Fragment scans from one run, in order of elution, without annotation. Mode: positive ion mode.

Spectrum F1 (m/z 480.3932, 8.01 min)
strong (>30%): 88.1126 420.3192 480.3961
medium (5-30%): 89.1163 90.1180 393.2437 411.3133
weak (<5%): 281.0520 339.2819 379.2335 445.3613

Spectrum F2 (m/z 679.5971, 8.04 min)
strong (>30%): 59.0631
medium (5-30%): 262.2545 580.5967 581.5354 602.5829 603.5970 620.5946
weak (<5%): 102.1293 677.4678

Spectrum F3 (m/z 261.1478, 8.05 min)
strong (>30%): 98.9751 141.0077 159.0345
medium (5-30%): 88.1138 99.9811 139.9989 158.9990 160.0038 160.0186 160.0362 200.0642 201.0241 201.0651
weak (<5%): 82.9974 99.9735 200.0298 201.0762

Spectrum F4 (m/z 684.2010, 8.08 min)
strong (>30%): 684.2014
medium (5-30%): 281.0477 341.0177 355.0686 429.0908
weak (<5%): 207.0308 207.0408 221.0776 221.0887 295.0951 295.1058 489.0610 580.5305

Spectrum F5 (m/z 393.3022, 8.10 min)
strong (>30%): 149.0233 150.0263 151.0282
medium (5-30%): 72.0899 167.0336 168.0369 169.0394 280.1599 348.3315
weak (<5%): 57.0743 71.0884 88.1124 113.1323 121.0290 122.0404 222.1093 250.1127 262.1506 263.1546 281.1544 281.1710 306.1765 310.1779

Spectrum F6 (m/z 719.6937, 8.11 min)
strong (>30%): 602.5837 719.6970
medium (5-30%): 262.2532 369.3533 578.5256 584.5738 604.5356 620.5652 620.5941 659.4893
weak (<5%): 184.0712 628.6119 646.6082 661.5989

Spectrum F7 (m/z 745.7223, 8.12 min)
strong (>30%): 628.6001
medium (5-30%): 262.2532 264.2660 610.5936 646.6144 745.7150
weak (<5%): 184.0729

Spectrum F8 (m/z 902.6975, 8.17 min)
strong (>30%): 902.6987
medium (5-30%): 184.0735 815.6989
weak (<5%): 843.6150 844.6739 899.8181

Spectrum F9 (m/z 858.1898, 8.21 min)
strong (>30%): 815.6958 837.6815
medium (5-30%): 184.0735 778.6069 838.6849 841.6060 858.1806
weak (<5%): 474.3786 654.5899 654.6216 793.5710 816.6959 839.6819 840.1431 840.6819 841.6457

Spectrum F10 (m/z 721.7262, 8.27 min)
strong (>30%): 721.7172
medium (5-30%): 88.1131 616.6014 634.6107
weak (<5%): 262.2512 369.3529 451.2181 580.5356 598.5922 604.6045 620.4547 622.6113 719.4135

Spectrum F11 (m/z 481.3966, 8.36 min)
strong (>30%): 88.1132 89.1170 481.3925
medium (5-30%): 309.2069 413.2709
weak (<5%): 89.1242

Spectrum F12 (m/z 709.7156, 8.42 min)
strong (>30%): 88.1134 709.7160
medium (5-30%): 604.6011 622.6097
weak (<5%): 264.2679 415.3554 586.5855 622.4479

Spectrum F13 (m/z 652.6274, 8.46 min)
strong (>30%): 634.6183 652.6360
medium (5-30%): 339.2876 353.2974 616.5926 617.5239 617.5582
weak (<5%): 59.0630 88.1105 123.1194 236.2470 250.2513 255.2741 264.2688 265.2711 266.2602 284.2901 379.3108 565.4308 616.6182 617.5978 617.6490 632.6270 634.6705 635.3893 635.5182 635.5633 635.5741

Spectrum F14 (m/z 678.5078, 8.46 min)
strong (>30%): 381.3373 415.3510 580.5378 620.4500 643.5689 660.6321 678.5176
medium (5-30%): 59.0630 151.0768 184.0729 337.2717 379.3191 415.3715 563.5345 578.6617 617.1755 620.4744 643.5294 643.6402 661.4307 661.6666
weak (<5%): 165.0871 262.2543 311.2653 337.2840 618.1752 642.6077 661.6122

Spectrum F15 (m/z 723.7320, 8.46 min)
strong (>30%): 102.1283 369.3518 370.3541 606.6145 723.7295
medium (5-30%): 237.2391 319.2270 320.2299 604.6017 605.6016 608.5655 623.6201 624.6165 688.5681
weak (<5%): 88.1119 147.1168 161.1306 189.1650 236.2377 243.2086 301.2151 302.2208 432.3560 622.6110 663.4551 688.6533 705.6003 706.5845

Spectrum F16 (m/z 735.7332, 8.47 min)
strong (>30%): 735.7328
medium (5-30%): 88.1133 630.6201
weak (<5%): 184.0727 264.2697 612.5991 618.6144 630.5806 636.6137 636.6408 648.5997 648.6320

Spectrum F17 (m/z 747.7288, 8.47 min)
strong (>30%): 630.6143 648.6276 747.7289
medium (5-30%): 264.2686 612.6055 687.5804
weak (<5%): 184.0717 262.2579 369.3491 370.3543 429.3747 430.3441 431.3318 459.3051 646.6032 712.5574

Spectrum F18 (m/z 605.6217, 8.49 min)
strong (>30%): 236.2376 237.2403
medium (5-30%): 224.2353 225.2451 254.2435 255.2519 264.2704 279.1134 369.3877 549.2545 575.6042 587.5826 587.6064 603.6566
weak (<5%): 223.0493 335.1641 335.1809 437.1231 442.3083

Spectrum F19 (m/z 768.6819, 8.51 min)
strong (>30%): 768.6798
medium (5-30%): 88.1130 184.0743 282.2811 389.3058
weak (<5%): 310.3103 341.3120 361.2664 363.2880 627.5133 627.5420 686.5835 708.6453 709.5097 750.5306 750.5576 751.5304

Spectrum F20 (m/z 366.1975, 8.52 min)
strong (>30%): 88.1131 279.0930
medium (5-30%): 201.0455 282.1831 331.2463 366.1996
weak (<5%): 84.0838 223.1033 265.1322 265.1682 279.1501 279.1835 283.1316 349.2844

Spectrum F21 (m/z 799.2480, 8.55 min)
strong (>30%): 799.2442
medium (5-30%): 59.0636 149.0228 184.0714 391.2845 392.2894 737.4305
weak (<5%): 113.1315 149.1332 150.0291 167.0314 185.0774 279.1622 280.1568 543.3947 579.5288 739.4291 739.5826 782.3358 789.5966

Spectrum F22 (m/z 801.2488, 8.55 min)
strong (>30%): 184.0729 219.1729 801.2449
medium (5-30%): 59.0659 658.5994
weak (<5%): 660.6062 660.6570 670.6015 671.6143 783.6766 799.1257

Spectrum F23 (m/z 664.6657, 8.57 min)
strong (>30%): 646.6378
medium (5-30%): 278.2841 279.2883 280.2903 628.6355 629.5330
weak (<5%): 59.0615 267.2867 296.2988 297.3048 552.3365 563.4016 577.4254 608.3906 647.6679

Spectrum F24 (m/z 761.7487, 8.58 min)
strong (>30%): 184.0733 644.6334 662.6440 761.7469
medium (5-30%): 185.0762 278.2860 626.6161
weak (<5%): 59.0628 266.2852 296.2921 431.3311 614.6161 701.5633 744.5735

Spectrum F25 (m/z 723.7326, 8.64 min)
strong (>30%): 88.1135 723.7335
medium (5-30%): 369.3526 370.3552 618.6181 636.6301
weak (<5%): 264.2685 600.6079 624.6320

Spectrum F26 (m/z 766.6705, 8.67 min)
strong (>30%): 766.6643
medium (5-30%): 88.1125 308.2944 361.2717
weak (<5%): 59.0623 102.1261 184.0722 282.2820 361.3071 387.2800 579.5109 579.5378 580.5372 581.5374 684.6278 706.5079 707.5020 708.3655 708.6054 731.7188 748.5143 749.4752 749.5325

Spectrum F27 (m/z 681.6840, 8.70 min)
strong (>30%): 618.6203 636.6250 664.4570
medium (5-30%): 250.2543 264.2672 294.2120 340.2838 369.3527 370.3549 371.3566 496.2743 552.3295 608.3929 646.5840 663.6486
weak (<5%): 88.1133 278.2827 312.2283 339.2899 368.3973 381.3394 382.3375 440.2103 600.6181 645.6354 663.5509 663.6206 664.5947

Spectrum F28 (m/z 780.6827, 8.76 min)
strong (>30%): 745.6248 780.6754
medium (5-30%): 102.1287 597.4870 721.4808
weak (<5%): 88.1150 100.1112 146.9816 165.0936 184.0725 221.0470 222.0495 223.0431 420.3239 473.3373 474.3340 475.3087 475.3384 575.4928 639.5606 663.6467 698.6323 715.5770 727.6157 744.4644 762.6478 763.6344 778.0408

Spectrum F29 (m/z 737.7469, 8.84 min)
strong (>30%): 88.1138 632.6342 737.7477
medium (5-30%): 264.2692 650.6440
weak (<5%): 282.2803 579.5323 614.6241 702.5774 735.3902

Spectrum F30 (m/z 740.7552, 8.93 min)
strong (>30%): 369.3536 740.7615
medium (5-30%): 88.1130 282.2779 350.3441 361.2726 557.4921 599.5096 653.6649 704.6855 705.5742
weak (<5%): 89.1125 102.1297 184.0666 439.3438 467.3753 551.5065 635.6433 658.6175 658.6522 663.5743 672.6028 681.4828 722.7050 722.7501 723.5529 723.6037 738.3162

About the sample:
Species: Homo sapiens
Sample: clinical group: scleroderma, high risk, borderline pulmonary pressures; method: reversed-phase LC-MS, positive mode, QTOF; treatment: rest; material: plasma
Dataset: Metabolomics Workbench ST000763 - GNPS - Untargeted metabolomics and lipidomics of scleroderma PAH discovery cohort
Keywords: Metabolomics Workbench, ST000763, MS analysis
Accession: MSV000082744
